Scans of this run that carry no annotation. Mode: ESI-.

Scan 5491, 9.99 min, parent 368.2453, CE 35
66.914 <236> 76.950 <293> 142.065 <284> 199.045 <353> 224.076 <856>
266.013 <321> 268.064 <304> 296.096 <613> 315.052 <319> 324.092 <1000>
332.945 <286>

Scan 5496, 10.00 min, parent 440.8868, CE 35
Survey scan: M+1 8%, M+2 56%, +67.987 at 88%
87.924 <67> 146.960 <425> 174.955 <1000> 194.241 <75> 267.937 <67>
303.090 <68> 304.912 <993> 410.182 <72>

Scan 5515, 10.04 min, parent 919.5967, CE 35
100.933 <62> 115.920 <51> 158.974 <87> 609.505 <42> 741.604 <1000>
873.700 <370>

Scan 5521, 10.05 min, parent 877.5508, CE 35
100.933 <81> 158.975 <70> 609.509 <67> 627.519 <43> 699.558 <1000>
741.605 <823> 831.654 <784>

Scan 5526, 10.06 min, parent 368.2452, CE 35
224.075 <566> 268.066 <295> 296.096 <719> 324.092 <1000>

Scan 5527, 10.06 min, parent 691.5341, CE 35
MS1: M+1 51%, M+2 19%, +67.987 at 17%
628.521 <651> 646.531 <1000> 646.608 <108>

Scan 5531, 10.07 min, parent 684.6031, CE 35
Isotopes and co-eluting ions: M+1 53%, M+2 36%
99.852 <76> 101.022 <81> 112.985 <171> 130.863 <83> 304.844 <91>
356.741 <83> 373.777 <84> 434.072 <97> 505.318 <387> 506.320 <1000>
580.316 <89> 626.918 <89> 638.416 <529> 663.008 <99>

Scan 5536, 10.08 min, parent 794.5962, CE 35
100.933 <1000> 112.985 <926> 116.970 <548> 158.975 <948> 189.914 <812>
210.260 <772> 223.151 <700> 233.148 <828> 312.220 <842> 340.880 <785>
364.293 <875> 441.525 <929> 526.348 <860> 637.603 <963>

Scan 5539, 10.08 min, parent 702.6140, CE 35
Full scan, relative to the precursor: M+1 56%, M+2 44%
116.900 <324> 174.956 <377> 240.032 <325> 320.986 <306> 462.715 <310>
494.435 <322> 573.113 <352> 603.586 <307> 687.781 <301> 702.618 <1000>

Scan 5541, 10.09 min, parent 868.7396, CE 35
121.100 <124> 124.133 <114> 158.012 <135> 187.963 <130> 280.263 <584>
318.345 <146> 381.176 <168> 491.310 <144> 543.477 <308> 594.517 <166>
705.469 <167> 775.265 <170> 822.587 <661> 868.740 <1000>

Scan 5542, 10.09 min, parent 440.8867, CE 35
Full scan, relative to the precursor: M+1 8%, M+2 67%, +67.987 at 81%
140.917 <63> 146.960 <394> 174.955 <1000> 304.912 <773> 401.147 <60>
403.484 <69>

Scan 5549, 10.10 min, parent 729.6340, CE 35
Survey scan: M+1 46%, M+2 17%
100.897 <232> 122.870 <233> 124.894 <258> 233.162 <275> 286.730 <247>
303.772 <222> 309.247 <254> 354.906 <260> 375.328 <303> 405.491 <257>
456.410 <279> 544.179 <314> 592.983 <296> 683.641 <1000>

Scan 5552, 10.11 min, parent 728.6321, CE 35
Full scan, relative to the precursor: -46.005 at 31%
97.048 <86> 116.069 <89> 124.998 <81> 243.176 <84> 482.816 <90>
611.964 <99> 682.637 <1000>

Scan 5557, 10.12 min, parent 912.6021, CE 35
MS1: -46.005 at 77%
535.799 <45> 539.579 <40> 745.503 <69> 759.523 <50> 776.549 <160>
848.587 <53> 866.596 <1000>

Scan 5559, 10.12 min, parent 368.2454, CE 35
116.077 <259> 156.998 <283> 168.106 <248> 224.076 <943> 296.097 <958>
324.091 <1000>

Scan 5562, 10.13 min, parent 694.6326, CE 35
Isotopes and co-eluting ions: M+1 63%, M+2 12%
113.954 <123> 219.073 <121> 229.871 <105> 242.821 <119> 372.854 <119>
390.372 <146> 451.085 <112> 630.523 <228> 648.532 <326> 648.626 <1000>

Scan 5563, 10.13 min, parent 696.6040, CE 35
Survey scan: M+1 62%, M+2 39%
81.373 <76> 88.730 <70> 112.323 <88> 173.406 <1000> 180.094 <76>
226.538 <76> 460.509 <76>

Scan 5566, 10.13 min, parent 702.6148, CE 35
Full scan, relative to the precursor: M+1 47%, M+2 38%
83.928 <22> 110.877 <23> 124.117 <30> 130.168 <25> 174.888 <21>
213.260 <25> 304.915 <24> 341.266 <24> 433.339 <24> 666.643 <111>
702.619 <1000>

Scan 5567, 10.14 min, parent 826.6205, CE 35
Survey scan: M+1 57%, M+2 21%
100.933 <730> 100.936 <119> 115.920 <483> 137.901 <84> 139.154 <77>
158.975 <1000> 182.894 <123> 214.061 <125> 316.156 <115> 436.802 <128>
536.619 <120> 648.823 <112>

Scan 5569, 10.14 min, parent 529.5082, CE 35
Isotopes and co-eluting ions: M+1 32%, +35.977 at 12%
105.881 <29> 137.036 <28> 261.024 <32> 282.112 <28> 306.839 <31>
393.229 <30> 442.211 <35> 529.508 <1000>

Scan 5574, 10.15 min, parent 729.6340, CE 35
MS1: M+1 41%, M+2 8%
351.361 <87> 397.367 <66> 440.409 <58> 462.283 <65> 464.288 <54>
554.333 <67> 595.383 <41> 596.382 <48> 686.434 <139> 696.648 <1000>

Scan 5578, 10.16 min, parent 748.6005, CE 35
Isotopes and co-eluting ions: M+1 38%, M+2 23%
102.951 <231> 112.985 <1000> 114.112 <237> 183.088 <409> 188.038 <362>
208.076 <324> 216.833 <457> 240.250 <364> 250.768 <422> 446.140 <415>
555.523 <378>

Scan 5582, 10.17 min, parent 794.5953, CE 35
100.933 <895> 115.920 <355> 158.974 <1000> 169.055 <253> 229.250 <308>
236.162 <288> 411.108 <280> 452.202 <300> 452.427 <322> 502.690 <353>
541.144 <318> 572.919 <307> 650.695 <356> 748.609 <315>

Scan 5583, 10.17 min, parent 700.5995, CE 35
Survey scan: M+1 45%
83.959 <65> 94.025 <60> 205.040 <68> 250.860 <68> 268.070 <84>
268.796 <77> 327.033 <73> 365.035 <66> 522.343 <128> 664.627 <628>
700.604 <1000>

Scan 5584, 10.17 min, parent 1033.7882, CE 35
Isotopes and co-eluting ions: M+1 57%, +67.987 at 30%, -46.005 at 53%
189.906 <756> 202.242 <750> 363.171 <1000> 412.680 <937> 542.517 <986>
745.123 <841>

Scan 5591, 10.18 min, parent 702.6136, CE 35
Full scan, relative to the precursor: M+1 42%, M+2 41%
176.192 <68> 294.886 <91> 354.717 <75> 430.859 <76> 436.061 <64>
491.183 <70> 664.627 <175> 666.633 <103> 702.617 <1000>

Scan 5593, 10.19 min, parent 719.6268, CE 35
124.080 <127> 148.843 <120> 192.193 <129> 212.239 <147> 234.827 <147>
271.116 <134> 322.903 <150> 421.161 <134> 627.521 <662> 655.552 <320>
673.565 <1000> 700.358 <154>

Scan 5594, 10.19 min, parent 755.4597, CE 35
124.101 <71> 142.848 <74> 151.111 <71> 257.952 <87> 407.457 <89>
414.163 <98> 451.515 <100> 513.614 <96> 577.358 <930> 590.393 <109>
619.404 <400> 642.689 <94> 709.455 <1000> 709.649 <338>

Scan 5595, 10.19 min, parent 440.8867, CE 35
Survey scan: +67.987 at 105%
90.083 <61> 119.123 <54> 137.015 <70> 146.960 <350> 172.158 <65>
174.955 <949> 191.197 <64> 226.745 <67> 231.274 <58> 304.912 <1000>
393.765 <64> 412.183 <59>

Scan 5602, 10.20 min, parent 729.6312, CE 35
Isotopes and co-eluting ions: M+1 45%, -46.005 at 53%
85.987 <192> 188.093 <202> 254.249 <895> 255.252 <372> 277.063 <250>
385.778 <265> 407.880 <242> 683.624 <1000> 720.564 <230>

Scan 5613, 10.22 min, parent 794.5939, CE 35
99.971 <163> 100.933 <754> 103.006 <144> 115.920 <227> 129.910 <198>
129.915 <228> 158.974 <1000> 173.927 <212> 329.205 <286> 338.972 <234>
431.862 <260> 504.150 <255> 698.984 <315> 772.144 <282>

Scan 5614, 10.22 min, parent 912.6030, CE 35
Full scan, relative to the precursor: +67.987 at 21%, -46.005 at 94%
253.836 <51> 452.226 <42> 611.025 <49> 759.523 <105> 775.347 <44>
776.547 <316> 850.559 <52> 866.597 <1000>

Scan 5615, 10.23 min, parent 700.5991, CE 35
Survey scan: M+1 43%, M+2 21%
88.076 <261> 101.063 <300> 168.835 <364> 228.084 <354> 337.152 <306>
388.244 <281> 423.776 <289> 522.341 <331> 654.443 <547> 664.629 <799>
700.605 <1000>

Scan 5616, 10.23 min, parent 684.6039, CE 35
87.871 <80> 92.080 <82> 110.955 <77> 112.985 <179> 321.367 <88>
321.971 <85> 421.016 <89> 501.937 <87> 505.318 <264> 506.321 <1000>
577.953 <77> 638.415 <485> 684.597 <97>

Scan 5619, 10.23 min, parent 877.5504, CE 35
100.933 <52> 158.974 <49> 609.508 <57> 699.558 <1000> 741.605 <659>
831.654 <698>

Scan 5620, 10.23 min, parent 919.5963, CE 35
100.933 <53> 158.974 <59> 741.604 <1000> 873.700 <379>

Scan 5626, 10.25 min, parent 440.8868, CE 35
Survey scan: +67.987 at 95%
146.960 <302> 150.922 <67> 162.083 <72> 174.955 <1000> 186.241 <60>
210.825 <72> 237.818 <58> 300.256 <66> 304.912 <732> 324.079 <64>
348.652 <67> 355.047 <60> 381.379 <59>

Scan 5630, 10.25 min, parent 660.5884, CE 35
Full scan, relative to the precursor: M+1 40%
117.959 <154> 124.133 <164> 159.960 <176> 175.079 <163> 177.842 <155>
227.201 <399> 228.204 <163> 240.995 <156> 381.710 <159> 480.295 <249>
481.297 <380> 482.298 <674> 534.887 <155> 614.393 <1000>

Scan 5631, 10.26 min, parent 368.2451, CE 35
87.084 <214> 89.980 <210> 122.939 <223> 130.873 <205> 199.045 <376>
224.076 <801> 279.910 <242> 296.096 <442> 314.283 <212> 324.092 <1000>

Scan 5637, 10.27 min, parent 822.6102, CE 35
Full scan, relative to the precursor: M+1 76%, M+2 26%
118.027 <496> 137.984 <649> 160.024 <642> 247.060 <809> 416.511 <945>
600.393 <1000> 641.824 <797>

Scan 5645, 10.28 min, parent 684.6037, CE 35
112.985 <219> 266.836 <80> 271.268 <101> 314.674 <82> 320.274 <88>
349.144 <83> 439.735 <92> 505.318 <230> 506.320 <1000> 596.247 <106>
638.416 <573>

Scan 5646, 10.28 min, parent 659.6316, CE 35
95.876 <39> 126.034 <37> 199.169 <127> 227.200 <606> 255.231 <49>
266.863 <35> 376.239 <80> 392.784 <38> 463.285 <43> 480.295 <223>
481.297 <592> 558.933 <37> 613.394 <422> 659.633 <1000>

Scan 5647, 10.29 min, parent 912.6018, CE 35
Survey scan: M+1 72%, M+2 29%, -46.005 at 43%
282.979 <42> 342.230 <47> 369.945 <41> 427.929 <41> 450.367 <45>
641.199 <50> 776.546 <193> 866.596 <1000>

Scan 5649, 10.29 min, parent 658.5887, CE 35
375.237 <121> 462.285 <113> 480.295 <1000> 612.391 <480>

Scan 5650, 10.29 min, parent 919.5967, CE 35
100.933 <72> 115.920 <49> 158.974 <61> 609.505 <46> 741.604 <1000>
873.701 <362>

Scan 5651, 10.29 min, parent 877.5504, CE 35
100.933 <60> 158.975 <57> 627.519 <41> 699.558 <1000> 741.605 <794>
831.654 <823>

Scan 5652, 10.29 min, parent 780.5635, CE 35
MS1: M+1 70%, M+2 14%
88.002 <418> 94.071 <531> 96.927 <474> 146.893 <931> 304.911 <916>
414.195 <817> 446.270 <923> 508.986 <868> 605.567 <845> 641.434 <1000>

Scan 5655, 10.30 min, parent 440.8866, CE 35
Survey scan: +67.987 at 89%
124.116 <109> 146.960 <317> 174.955 <1000> 179.087 <60> 304.913 <823>

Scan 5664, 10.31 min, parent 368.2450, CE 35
63.046 <337> 65.075 <255> 92.874 <256> 102.882 <292> 224.076 <743>
266.014 <365> 286.766 <276> 296.097 <445> 324.092 <1000>

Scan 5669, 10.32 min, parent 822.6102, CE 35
88.006 <542> 120.155 <617> 141.814 <814> 168.015 <891> 246.164 <881>
271.915 <1000> 311.867 <947>

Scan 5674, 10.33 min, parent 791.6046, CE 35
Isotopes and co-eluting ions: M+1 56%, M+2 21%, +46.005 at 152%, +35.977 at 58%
103.064 <68> 103.069 <75> 115.044 <79> 152.158 <86> 152.975 <92>
193.870 <105> 224.039 <100> 298.703 <112> 379.108 <140> 587.170 <145>
627.518 <351> 655.550 <1000> 745.394 <166> 745.599 <966>

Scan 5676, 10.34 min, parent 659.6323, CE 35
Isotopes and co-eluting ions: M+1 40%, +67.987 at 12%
100.904 <32> 151.809 <39> 179.880 <38> 195.037 <36> 199.169 <130>
227.200 <601> 250.826 <37> 253.216 <107> 255.231 <91> 463.287 <61>
480.295 <151> 481.298 <423> 613.394 <375> 659.633 <1000>

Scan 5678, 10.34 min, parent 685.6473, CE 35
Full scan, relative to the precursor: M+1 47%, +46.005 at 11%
86.983 <65> 127.925 <67> 199.168 <88> 250.068 <75> 253.216 <436>
327.738 <90> 439.275 <78> 507.319 <259> 639.413 <300> 685.647 <1000>

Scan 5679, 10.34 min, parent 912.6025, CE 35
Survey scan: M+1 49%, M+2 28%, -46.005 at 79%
339.334 <41> 538.028 <41> 597.686 <44> 653.045 <44> 759.524 <62>
776.548 <225> 866.597 <1000>

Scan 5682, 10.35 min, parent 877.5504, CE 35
100.933 <53> 158.974 <41> 609.507 <46> 699.558 <1000> 741.605 <736>
831.654 <622>

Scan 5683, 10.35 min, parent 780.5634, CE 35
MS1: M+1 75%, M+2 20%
112.999 <537> 390.352 <914> 499.091 <806> 519.187 <848> 605.628 <1000>
625.162 <896>

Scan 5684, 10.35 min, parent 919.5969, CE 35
100.933 <57> 158.974 <76> 741.604 <1000> 873.701 <334>

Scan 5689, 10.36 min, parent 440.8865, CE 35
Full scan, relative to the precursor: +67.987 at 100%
77.957 <75> 127.150 <73> 146.960 <386> 162.965 <68> 164.100 <67>
174.955 <1000> 304.912 <927> 311.258 <86> 311.935 <72>

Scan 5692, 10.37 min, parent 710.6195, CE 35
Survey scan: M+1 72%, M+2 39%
124.155 <931> 132.008 <936> 420.239 <1000> 429.275 <967> 466.144 <937>

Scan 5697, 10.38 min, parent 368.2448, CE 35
125.984 <173> 199.044 <257> 204.203 <166> 224.077 <351> 296.097 <401>
324.091 <1000>

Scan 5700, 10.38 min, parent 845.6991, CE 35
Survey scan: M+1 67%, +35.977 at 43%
247.068 <55> 265.183 <63> 282.088 <308> 294.768 <61> 296.104 <93>
333.033 <62> 394.737 <58> 435.693 <63> 548.385 <1000> 577.424 <720>
694.461 <62> 716.716 <67> 807.720 <66> 845.698 <69>

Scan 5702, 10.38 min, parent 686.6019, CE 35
106.004 <236> 253.215 <499> 299.208 <239> 508.324 <1000> 631.035 <309>
640.419 <775>

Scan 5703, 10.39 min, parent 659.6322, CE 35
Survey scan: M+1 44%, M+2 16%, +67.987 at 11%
139.129 <42> 199.169 <138> 227.200 <486> 253.216 <130> 255.232 <88>
290.792 <33> 337.952 <37> 375.238 <49> 376.240 <57> 463.288 <63>
480.295 <148> 481.297 <527> 613.394 <399> 659.633 <1000>

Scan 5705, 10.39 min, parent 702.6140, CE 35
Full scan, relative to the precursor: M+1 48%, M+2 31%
84.926 <236> 110.923 <241> 112.044 <313> 132.967 <319> 174.957 <391>
261.225 <268> 509.610 <216> 535.358 <288> 541.660 <235> 657.465 <279>
666.643 <618> 702.617 <1000>

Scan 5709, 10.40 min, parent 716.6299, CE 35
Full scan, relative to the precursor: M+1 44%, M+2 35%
92.109 <445> 273.041 <406> 280.780 <458> 338.146 <428> 433.835 <413>
559.351 <481> 623.633 <499> 709.467 <440> 716.626 <1000>

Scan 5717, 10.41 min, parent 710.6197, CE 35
102.989 <740> 124.045 <953> 132.863 <721> 149.163 <685> 396.910 <765>
444.164 <723> 465.800 <1000> 473.006 <808> 475.153 <880> 531.460 <810>
629.774 <762>

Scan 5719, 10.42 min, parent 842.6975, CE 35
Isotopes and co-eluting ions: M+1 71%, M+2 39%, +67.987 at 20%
377.340 <50> 484.399 <267> 706.497 <69> 778.542 <80> 796.561 <132>
806.721 <1000> 842.692 <138>

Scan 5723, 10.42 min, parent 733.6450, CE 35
84.009 <64> 108.015 <60> 124.139 <75> 124.163 <75> 191.118 <93>
225.953 <99> 242.935 <105> 339.414 <98> 340.732 <106> 601.976 <104>
627.518 <1000> 648.625 <138> 687.430 <171> 687.576 <980>

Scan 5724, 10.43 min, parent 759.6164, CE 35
90.865 <101> 92.033 <108> 112.985 <608> 121.069 <150> 121.117 <174>
161.177 <212> 313.220 <214> 337.956 <245> 389.726 <254> 447.329 <250>
474.510 <230> 627.517 <1000> 713.616 <477> 713.675 <919>

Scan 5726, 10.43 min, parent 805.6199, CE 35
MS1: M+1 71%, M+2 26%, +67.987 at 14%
100.933 <341> 115.920 <365> 158.974 <492> 159.871 <56> 161.004 <73>
175.959 <65> 612.511 <117> 628.520 <452> 629.519 <460> 630.521 <945>
712.616 <75> 720.267 <78> 762.426 <104> 762.617 <1000>

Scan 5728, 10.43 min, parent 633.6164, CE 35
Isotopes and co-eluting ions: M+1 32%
124.112 <73> 199.169 <254> 227.200 <561> 241.082 <73> 255.232 <123>
288.898 <60> 304.705 <65> 472.934 <71> 483.742 <79> 490.732 <69>
621.011 <69> 633.617 <1000>

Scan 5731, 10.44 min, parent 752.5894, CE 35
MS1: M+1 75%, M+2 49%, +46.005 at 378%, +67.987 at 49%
89.991 <308> 97.122 <385> 97.934 <390> 99.899 <417> 102.956 <506>
118.137 <507> 152.974 <552> 158.862 <488> 181.197 <549> 188.950 <567>
190.893 <541> 207.139 <577> 333.366 <659> 706.500 <1000>

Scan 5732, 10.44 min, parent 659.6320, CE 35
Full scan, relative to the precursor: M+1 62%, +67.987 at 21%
124.053 <77> 225.185 <159> 227.200 <388> 253.216 <117> 255.232 <101>
329.031 <73> 375.239 <75> 376.241 <96> 381.354 <74> 463.289 <99>
480.296 <225> 481.298 <878> 613.394 <746> 659.633 <1000>

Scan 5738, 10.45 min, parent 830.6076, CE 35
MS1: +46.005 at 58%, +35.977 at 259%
101.999 <430> 112.864 <384> 112.985 <1000> 148.808 <517> 172.898 <498>
198.023 <543> 298.268 <605> 785.959 <661>

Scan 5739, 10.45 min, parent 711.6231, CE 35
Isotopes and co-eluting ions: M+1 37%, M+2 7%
82.084 <52> 174.956 <89> 304.914 <160> 337.347 <73> 427.012 <52>
469.866 <51> 666.643 <1000>

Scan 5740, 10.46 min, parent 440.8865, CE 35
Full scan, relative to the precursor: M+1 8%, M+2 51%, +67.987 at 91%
100.863 <61> 146.960 <336> 159.147 <60> 167.974 <67> 174.955 <1000>
276.110 <71> 304.913 <874>

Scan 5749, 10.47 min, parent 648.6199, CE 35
101.987 <659> 285.754 <642> 308.904 <820> 364.086 <667> 480.295 <750>
612.391 <1000>

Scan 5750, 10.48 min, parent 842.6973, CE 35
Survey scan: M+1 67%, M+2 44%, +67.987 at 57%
90.906 <74> 106.073 <114> 135.940 <123> 136.962 <147> 207.020 <154>
381.975 <165> 485.402 <212> 671.167 <161> 807.725 <1000>

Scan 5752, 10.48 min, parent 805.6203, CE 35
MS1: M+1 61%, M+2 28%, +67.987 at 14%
100.933 <437> 115.920 <340> 158.975 <541> 180.099 <51> 189.134 <46>
272.087 <54> 322.086 <57> 461.434 <57> 461.992 <70> 628.521 <439>
629.521 <468> 630.522 <1000> 762.617 <867> 790.075 <58>

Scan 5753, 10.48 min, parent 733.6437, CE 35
84.008 <72> 124.108 <74> 124.841 <78> 132.974 <73> 158.814 <94>
177.943 <98> 414.212 <100> 465.279 <108> 468.824 <110> 627.518 <1000>
647.218 <127> 648.628 <250> 687.433 <241> 687.576 <973>

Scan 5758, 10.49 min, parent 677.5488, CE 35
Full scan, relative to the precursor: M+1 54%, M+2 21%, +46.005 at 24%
124.093 <31> 365.246 <38> 389.247 <30> 631.309 <25> 677.549 <1000>

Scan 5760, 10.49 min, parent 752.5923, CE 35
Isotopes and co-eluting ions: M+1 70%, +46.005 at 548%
106.919 <432> 112.986 <449> 139.007 <587> 139.957 <409> 159.871 <476>
226.063 <642> 241.165 <548> 274.234 <568> 288.793 <666> 416.993 <655>
452.822 <666> 479.686 <762> 504.894 <601> 706.497 <1000>

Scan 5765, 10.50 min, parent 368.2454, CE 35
96.971 <315> 101.980 <260> 178.957 <339> 224.075 <645> 230.082 <312>
266.012 <271> 296.097 <476> 324.092 <1000>

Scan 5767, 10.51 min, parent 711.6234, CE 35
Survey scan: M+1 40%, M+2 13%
124.103 <1000> 545.776 <651> 600.407 <633>

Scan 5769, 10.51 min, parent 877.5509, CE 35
100.933 <41> 158.974 <43> 609.508 <58> 699.557 <1000> 741.605 <754>
831.654 <831>

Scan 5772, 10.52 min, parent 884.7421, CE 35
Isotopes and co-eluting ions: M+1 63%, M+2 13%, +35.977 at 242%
138.066 <200> 173.921 <79> 252.719 <79> 319.720 <100> 345.156 <84>
388.295 <725> 430.305 <1000> 484.008 <80> 642.519 <553> 704.341 <88>
706.495 <334> 778.535 <119> 820.585 <202> 884.741 <282>

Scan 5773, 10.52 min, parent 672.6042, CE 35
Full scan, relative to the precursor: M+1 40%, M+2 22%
164.161 <661> 204.860 <667> 224.211 <618> 300.024 <710> 354.134 <801>
553.986 <1000> 580.185 <822> 611.069 <647>

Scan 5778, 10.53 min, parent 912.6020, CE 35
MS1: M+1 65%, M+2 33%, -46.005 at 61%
198.211 <40> 659.777 <42> 745.509 <68> 776.548 <227> 866.596 <1000>

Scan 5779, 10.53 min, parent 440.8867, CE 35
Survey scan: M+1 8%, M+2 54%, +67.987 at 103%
103.043 <62> 121.848 <72> 146.960 <292> 149.931 <65> 174.955 <1000>
248.947 <80> 274.876 <64> 304.912 <982> 341.863 <78>

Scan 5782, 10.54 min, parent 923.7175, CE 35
126.925 <446> 135.171 <494> 150.048 <479> 166.044 <472> 242.050 <564>
272.275 <605> 432.311 <745> 439.176 <573> 540.584 <560> 745.607 <1000>
756.456 <650> 776.767 <758> 795.559 <942> 877.707 <731>

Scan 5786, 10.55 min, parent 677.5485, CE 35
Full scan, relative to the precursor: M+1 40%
124.144 <12> 209.929 <11> 226.146 <12> 365.247 <38> 388.068 <13>
389.246 <38> 641.075 <13> 677.549 <1000>

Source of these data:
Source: Homo sapiens
Acquired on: Obitrap ID-X Tribrid
Material: tibial bone
Method: HILIC, negative ESI, metabolomics
Time: 219 days post-mortem
Decomposition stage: Skeletonised
Clinical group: deceased body donor
Dataset: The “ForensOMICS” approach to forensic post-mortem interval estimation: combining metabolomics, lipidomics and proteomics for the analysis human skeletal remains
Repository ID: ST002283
